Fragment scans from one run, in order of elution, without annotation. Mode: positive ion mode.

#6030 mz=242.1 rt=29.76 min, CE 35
m/z (Th)   Relative
=====================
200.9      100
233.0      49
224.2      41
221.7      34
214.2      34
185.0      23
227.3      21
88.1       19
204.1      19
176.3      18
197.2      12
86.2       12
195.1      12
221.0      10
206.1      10
183.9      10
188.3      10
123.3      9
148.4      9
205.1      9
219.2      8
196.1      7
198.4      7
186.3      7
234.2      6
109.1      6
157.2      6
225.7      6

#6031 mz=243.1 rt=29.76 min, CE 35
m/z (Th)   Relative
=====================
225.1      100
222.4      76
235.4      72
227.1      50
233.2      46
201.0      41
199.1      27
201.9      26
213.0      19
187.3      18
159.3      18
161.2      16
219.6      16
231.2      15
158.7      13
169.0      13
177.1      12
145.0      11
77.1       10
117.1      9
200.2      9
231.9      9
182.4      8
100.1      8
155.3      8
128.1      8
229.3      8
87.8       8

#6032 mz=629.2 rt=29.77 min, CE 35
m/z (Th)   Relative
=====================
548.9      100
372.0      79
579.6      59
370.9      53
573.3      48
543.1      46
614.0      43
593.6      39
574.1      33
446.0      32
611.4      28
582.9      23
356.1      23
617.2      23
223.2      19
531.6      19
598.6      19
614.8      18
444.7      16
567.9      15
610.3      15
499.0      12
536.6      10
497.7      10
587.6      10
522.7      9
355.1      9
267.0      9

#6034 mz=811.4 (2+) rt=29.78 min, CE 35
m/z (Th)   Relative
=====================
736.6      100
680.1      45
788.2      17
737.6      17
1164.5     16
722.6      10
666.5      9
681.0      8
1165.5     8
1065.5     8
801.6      8
665.8      7
1221.6     6
793.2      6
727.7      5
723.5      4
789.0      4
1222.6     4
794.1      4
1066.5     4
1166.5     4

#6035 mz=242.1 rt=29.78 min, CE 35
m/z (Th)   Relative
=====================
200.9      100
224.1      73
221.5      68
223.1      59
234.2      56
204.0      51
213.9      48
199.2      31
198.1      28
206.1      23
135.4      22
205.4      19
185.2      17
157.2      16
232.4      16
242.0      14
230.9      11
171.8      11
188.2      9
158.3      9
88.1       9
166.3      8
149.3      7
186.3      7
119.3      7
125.1      6
180.2      6
220.2      6

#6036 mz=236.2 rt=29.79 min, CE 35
m/z (Th)   Relative
=====================
166.1      100
86.1       62
87.1       33
151.1      9
221.1      4

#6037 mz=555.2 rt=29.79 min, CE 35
m/z (Th)   Relative
=====================
537.2      100
372.0      97
543.3      75
371.2      74
536.5      69
548.5      57
534.6      51
520.0      50
510.8      45
528.2      40
467.5      32
462.0      29
369.0      29
483.1      27
509.1      27
533.6      26
527.3      21
540.9      18
427.2      18
493.9      18
531.2      18
315.2      17
477.0      17
464.7      17
539.9      17
407.6      16
334.1      15
518.6      13

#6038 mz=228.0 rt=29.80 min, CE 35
m/z (Th)   Relative
=====================
211.1      100
212.2      68
209.3      46
186.8      42
207.1      29
210.1      22
185.1      16
191.3      16
184.1      15
213.3      15
95.2       13
102.2      10
88.3       9
218.6      8
200.0      8
165.1      7
155.9      7
109.1      7
85.2       6
198.0      6
145.2      6
135.2      6
98.8       5
81.1       5
197.1      5
199.3      5
91.3       5
182.1      5

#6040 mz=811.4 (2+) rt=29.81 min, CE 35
m/z (Th)   Relative
=====================
736.6      100
680.1      53
737.5      17
1164.5     17
788.6      13
666.2      13
787.8      11
1165.6     11
1065.5     10
793.2      8
723.1      8
1221.6     8
681.1      7
722.4      7
801.8      6
1066.6     5
1222.6     4
793.9      4
994.5      4
727.7      4
667.0      3

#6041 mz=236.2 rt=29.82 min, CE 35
m/z (Th)   Relative
=====================
166.1      100
86.1       58
87.1       30
151.1      7

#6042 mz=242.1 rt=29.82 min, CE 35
m/z (Th)   Relative
=====================
201.1      100
221.7      93
224.3      86
232.8      77
185.2      65
225.2      47
203.9      47
229.8      45
158.3      39
199.2      36
206.1      34
242.0      31
223.4      29
213.4      28
96.9       25
170.0      25
116.2      22
214.5      21
227.1      20
100.2      18
168.2      18
172.1      16
186.2      16
197.3      15
81.1       14
120.8      12
181.2      12
207.1      11

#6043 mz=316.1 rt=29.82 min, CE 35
m/z (Th)   Relative
=====================
298.3      100
301.3      74
261.0      64
300.3      62
272.9      61
297.2      61
274.0      46
292.6      43
232.1      22
270.1      22
274.9      22
255.2      21
284.1      19
307.0      18
279.2      16
305.1      16
287.9      14
173.2      12
287.2      12
120.1      11
293.4      11
144.1      11
237.2      10
220.4      10
225.9      9
176.6      9
259.2      9
114.2      8

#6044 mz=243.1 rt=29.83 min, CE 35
m/z (Th)   Relative
=====================
225.1      100
202.1      96
235.3      84
222.3      46
215.1      41
233.6      31
214.2      26
130.3      23
199.1      22
171.2      21
187.3      20
201.1      19
221.1      15
102.2      15
207.1      13
153.1      13
211.3      12
150.5      12
105.1      11
197.1      11
173.0      11
73.0       10
183.1      10
181.3      9
193.0      9
241.1      8
185.9      8
97.4       7

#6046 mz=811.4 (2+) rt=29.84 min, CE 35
m/z (Th)   Relative
=====================
736.6      100
680.1      44
737.6      18
1164.5     18
666.1      13
788.6      12
681.0      11
787.9      10
1165.5     9
723.1      8
1065.5     8
722.4      7
1221.6     6
793.2      6
1222.5     5
794.0      5
802.1      4
727.6      4
1066.5     4
994.5      3

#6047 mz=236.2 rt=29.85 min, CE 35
m/z (Th)   Relative
=====================
166.1      100
86.1       65
87.1       31
151.0      8
221.2      3

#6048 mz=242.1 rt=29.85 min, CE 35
m/z (Th)   Relative
=====================
200.8      100
223.6      54
224.3      36
221.2      35
204.1      30
233.9      28
225.2      22
195.9      20
205.9      17
203.4      17
241.9      13
157.3      10
213.7      9
209.1      9
199.2      8
168.0      8
227.0      8
186.2      8
198.4      7
185.2      7
161.2      7
193.2      7
212.3      6
95.2       6
83.1       6
214.3      5
210.2      4
232.4      4

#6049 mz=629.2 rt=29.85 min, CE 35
m/z (Th)   Relative
=====================
548.8      100
573.4      44
579.4      33
593.7      31
371.0      28
371.9      26
567.8      25
543.4      20
613.9      20
580.0      19
445.7      16
542.6      15
355.1      14
207.0      14
531.3      12
223.1      12
610.4      12
583.4      12
224.2      11
356.1      11
582.6      10
605.5      10
444.9      10
574.3      10
559.2      9
541.5      9
586.3      9
475.0      9

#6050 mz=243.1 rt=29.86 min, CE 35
m/z (Th)   Relative
=====================
225.2      100
222.5      94
235.2      92
202.0      57
183.1      42
197.0      40
147.3      39
214.9      33
145.2      27
243.4      25
212.8      25
221.0      25
201.2      21
211.2      20
169.3      19
143.1      17
141.2      16
159.4      15
200.2      14
219.7      14
125.1      13
215.9      12
234.2      11
198.9      11
133.3      10
206.5      10
131.3      10
173.1      9

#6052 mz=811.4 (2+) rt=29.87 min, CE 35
m/z (Th)   Relative
=====================
736.6      100
680.1      49
788.1      18
737.5      16
1164.6     16
722.6      14
666.1      12
1165.6     11
1065.5     8
681.0      8
1221.6     8
793.1      7
801.7      6
794.1      4
789.0      4
727.7      4
994.5      4
1222.6     4
1066.5     4
1166.6     4
728.5      3
723.5      3

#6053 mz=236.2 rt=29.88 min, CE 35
m/z (Th)   Relative
=====================
166.1      100
86.1       61
87.2       35
151.1      7

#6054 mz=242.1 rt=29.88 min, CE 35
m/z (Th)   Relative
=====================
200.9      100
224.2      75
221.6      58
223.1      52
206.0      38
168.1      32
204.0      30
199.2      23
229.9      21
213.5      18
210.2      17
182.1      17
197.9      15
157.3      15
130.2      15
219.2      13
225.2      13
214.6      12
140.2      12
232.6      11
229.1      10
183.1      9
196.1      9
102.2      8
186.2      8
227.3      8
177.6      8
185.3      7

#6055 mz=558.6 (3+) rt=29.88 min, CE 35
m/z (Th)   Relative
=====================
471.8      100
462.2      63
547.0      34
462.8      31
503.4      22
465.6      21
456.4      10
509.4      10
707.1      7
583.4      6
471.0      6
543.5      5
537.5      5
541.0      4

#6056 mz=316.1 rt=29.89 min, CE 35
m/z (Th)   Relative
=====================
300.7      100
298.2      72
273.1      50
288.0      45
274.8      41
260.9      36
270.2      26
272.3      25
304.6      20
297.3      18
316.3      17
308.4      16
255.2      14
261.8      13
307.3      13
269.0      12
241.4      12
293.8      12
125.0      11
257.3      11
144.0      10
312.7      10
218.2      10
185.3      10
236.4      10
131.1      9
251.1      9
251.8      9

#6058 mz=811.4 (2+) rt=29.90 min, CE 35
m/z (Th)   Relative
=====================
736.4      100
680.1      83
737.0      78
1164.5     27
666.1      23
722.7      20
787.8      19
1165.5     18
788.6      17
1065.5     13
793.1      11
1221.6     11
681.1      10
801.7      10
1222.6     8
727.7      7
1066.5     6
794.0      6
994.4      5
667.2      5
1166.5     4
538.3      4
723.5      4
995.4      4
737.9      4
671.5      3
308.2      3
780.0      3

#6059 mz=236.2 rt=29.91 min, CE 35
m/z (Th)   Relative
=====================
166.2      100
86.1       62
87.1       31
151.1      9
221.1      5

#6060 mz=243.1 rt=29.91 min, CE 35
m/z (Th)   Relative
=====================
225.2      100
235.7      72
235.0      49
234.0      49
202.0      38
224.3      32
201.2      31
222.3      31
215.1      23
214.2      17
227.1      12
194.2      12
197.1      12
220.6      11
221.3      10
228.5      10
164.2      10
173.1      9
231.0      8
177.1      8
223.1      8
200.0      7
88.3       7
170.8      6
187.8      6
226.0      6
207.1      6
155.2      5

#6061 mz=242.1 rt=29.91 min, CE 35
m/z (Th)   Relative
=====================
233.0      100
224.1      95
201.1      92
221.3      59
199.3      42
200.1      28
116.2      26
157.2      23
225.4      22
203.9      21
158.2      18
185.5      18
182.2      17
210.2      17
219.7      16
196.2      12
186.4      11
214.2      11
222.0      11
197.4      10
102.3      9
237.0      8
171.4      8
188.4      8
114.9      7
143.0      6
179.2      6
195.0      6

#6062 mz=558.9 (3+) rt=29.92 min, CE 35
m/z (Th)   Relative
=====================
471.8      100
462.5      92
503.3      20
547.1      18
456.4      12
471.1      11
546.4      8
509.3      7
466.1      7
465.5      7
504.0      5
543.3      4
706.7      4
680.3      4
697.9      4
707.5      3
583.5      3
537.3      3

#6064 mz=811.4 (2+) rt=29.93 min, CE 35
m/z (Th)   Relative
=====================
736.6      100
680.6      29
679.8      25
788.1      18
1164.6     17
666.2      15
737.5      14
722.6      11
1165.6     10
793.6      7
1065.5     6
1221.6     6
801.7      6
1066.5     5
1222.7     4
788.9      4
728.2      4
723.5      3
994.5      3
1166.5     3

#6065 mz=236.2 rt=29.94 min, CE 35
m/z (Th)   Relative
=====================
166.1      100
86.1       62
87.2       34
151.1      8
221.1      4

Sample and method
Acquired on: LTQ-FT (Thermo Fisher Scientific)
Sample: blank or medium control
Project: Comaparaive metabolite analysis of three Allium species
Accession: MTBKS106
